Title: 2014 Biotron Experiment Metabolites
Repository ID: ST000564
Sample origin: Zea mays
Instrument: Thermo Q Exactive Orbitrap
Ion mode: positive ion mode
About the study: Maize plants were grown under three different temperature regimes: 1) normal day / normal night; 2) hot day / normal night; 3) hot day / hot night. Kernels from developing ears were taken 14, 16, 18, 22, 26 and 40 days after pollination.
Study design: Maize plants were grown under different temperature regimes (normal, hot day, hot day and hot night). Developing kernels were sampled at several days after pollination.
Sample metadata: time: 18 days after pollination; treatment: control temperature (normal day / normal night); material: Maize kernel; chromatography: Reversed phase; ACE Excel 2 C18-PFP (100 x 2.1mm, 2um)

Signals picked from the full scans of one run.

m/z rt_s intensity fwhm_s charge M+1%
111.0446 48 1.5e6 5 - -
219.0270 48 4.3e7 3 1 6
198.0973 48 1.5e7 4 1 7
131.0537 48 6.3e6 4 1 2
84.0452 48 3.9e6 2 - -
102.0556 49 1.6e7 5 1 4
180.0870 49 1.5e7 3 1 5
203.0530 49 1.4e7 4 1 6
186.0164 49 6.5e6 2 1 7
148.0125 49 1.6e6 2 - -
326.1267 49 1.5e6 2 1 20
148.0413 49 1.4e6 3 - -
170.0427 49 2.6e6 3 1 6
148.0557 49 2.0e6 3 - -
149.0575 49 1.4e6 3 - -
258.1100 49 8.1e6 2 1 8
296.0658 49 4.7e6 2 1 8
351.0693 49 2.2e7 3 1 11
460.1673 49 8.9e6 2 1 18
335.0944 50 6.2e6 3 1 13
214.0591 50 2.3e6 2 1 6
159.0766 50 2.2e6 3 1 7
402.1602 50 2.1e6 3 1 15
166.0536 50 1.7e6 2 - -
176.1033 50 1.0e7 3 1 6
330.1392 50 8.0e6 3 1 13
189.1347 50 6.0e7 2 1 7
146.0816 50 3.9e6 2 - -
104.0713 51 9.4e7 1 1 0
135.0479 51 4.3e6 2 - -
87.0448 51 1.0e7 2 1 3
105.0745 51 4.9e6 2 1 9
306.2139 51 2.9e6 1 - -
139.5313 51 1.8e6 4 - -
221.1861 52 2.2e7 1 1 10
104.1075 52 2.0e8 3 1 5
118.0867 52 2.3e7 3 1 5
105.1108 52 1.2e7 3 1 2
85.0292 53 2.5e7 1 1 4
381.0798 53 1.8e7 3 1 13
490.1779 53 9.9e6 4 1 21
446.1874 53 4.5e6 2 1 19
399.1441 53 2.4e6 3 1 18
168.0658 53 2.1e6 2 1 9
462.1822 53 1.6e6 3 - -
116.0711 53 1.8e8 2 1 6
127.0394 53 6.0e7 2 1 6
145.0500 53 3.3e7 2 1 6
325.1132 53 2.7e7 2 1 12
97.0292 53 1.5e7 2 1 5
432.1717 53 1.4e7 3 1 17
342.1398 53 8.7e6 2 1 14
204.0870 53 8.7e6 2 1 8
289.0918 53 6.7e6 3 1 13
134.0815 53 6.3e6 3 1 5
458.1865 53 5.2e6 2 1 19
129.0662 53 5.1e6 2 1 4
222.0973 53 4.7e6 2 1 9
205.1182 53 4.2e6 2 1 8
109.0290 53 4.2e6 3 1 6
522.2029 53 3.6e6 2 1 21
527.1587 53 3.2e6 2 1 22
161.0924 53 3.0e6 2 1 6
99.0447 53 3.0e6 2 1 6
343.1239 53 2.7e6 3 1 16
259.0813 53 2.4e6 3 1 11
504.1931 53 2.4e6 2 1 19
271.0811 53 2.2e6 2 1 13
115.0396 53 1.9e6 2 1 13
360.1499 53 4.8e7 3 1 12
138.0551 53 4.6e7 2 1 7
162.0763 53 1.3e7 3 1 6
135.0960 53 3.3e6 2 1 4
203.1507 53 3.1e6 2 1 8
144.0658 53 1.6e6 3 - -
388.1807 54 3.9e6 3 1 16
365.1053 54 4.6e7 13 - -
261.0373 54 2.9e6 5 1 8
98.9849 54 2.9e6 6 - -
90.0558 54 1.5e7 4 - -
476.1621 54 3.8e6 4 1 18
707.2235 54 1.4e6 10 1 24
205.0687 56 2.9e6 4 1 6
203.0530 56 2.8e6 5 - -
533.6582 58 1.6e6 10 1 11
362.5982 59 1.5e6 13 - -
366.1092 59 6.2e6 14 1 20
533.1559 59 4.2e6 11 1 15
362.0975 60 5.8e6 13 1 8
200.0446 61 6.5e6 10 2 14
160.0372 61 4.8e6 5 1 8
211.5526 61 4.6e6 10 2 16
203.1506 65 3.2e6 7 1 8
258.0499 66 6.4e6 6 2 17
157.0112 68 8.6e6 7 1 5
154.0025 68 4.4e6 6 1 2
125.5157 69 2.1e6 9 - -
72.0817 70 2.7e6 10 1 5
116.5108 70 2.5e6 10 - -
118.0868 70 4.8e7 10 1 0
